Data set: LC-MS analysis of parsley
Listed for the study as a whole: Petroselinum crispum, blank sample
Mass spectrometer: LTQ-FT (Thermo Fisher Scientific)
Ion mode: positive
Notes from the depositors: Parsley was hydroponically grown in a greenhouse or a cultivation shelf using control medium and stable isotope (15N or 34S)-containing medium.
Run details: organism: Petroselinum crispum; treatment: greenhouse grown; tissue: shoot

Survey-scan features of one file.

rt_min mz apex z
41.50 608.2186 4.2e4 1
41.50 581.5797 4.1e4 -
41.50 526.1925 4.0e4 -
41.50 183.0859 2.8e4 -
41.53 436.2177 6.5e4 1
41.53 386.2748 5.8e4 1
41.53 581.5866 4.8e4 -
41.53 526.1991 4.1e4 -
41.53 650.0067 3.9e4 -
41.53 613.8949 3.3e4 -
41.53 480.4439 3.2e4 -
41.53 736.6705 3.1e4 -
41.53 850.3704 2.9e4 1
41.56 344.1339 2.8e4 -
41.59 896.4120 2.7e4 1
41.62 465.2330 1.1e5 1
41.62 385.1856 7.1e4 1
41.62 295.1024 4.8e4 -
41.62 416.2489 4.0e4 -
41.62 348.2017 2.9e4 -
41.66 397.1888 9.9e4 1
41.66 460.2573 8.1e4 1
41.66 942.4545 4.1e4 1
41.66 437.1814 3.9e4 1
41.66 526.1857 3.6e4 -
41.66 379.1783 3.0e4 -
41.69 453.1552 8.0e4 1
41.69 495.1497 7.7e4 1
41.69 650.0049 3.2e4 -
41.72 530.1867 7.8e4 1
41.72 326.1808 2.9e4 -
41.75 459.2799 7.3e4 1
41.78 492.2835 3.2e4 1
41.78 511.2386 2.8e4 -
41.81 339.1074 6.5e4 1
41.81 465.1392 3.7e4 1
41.81 552.2286 3.5e4 1
41.81 339.0922 3.4e4 -
41.81 517.3218 2.9e4 -
41.81 498.2547 2.8e4 1
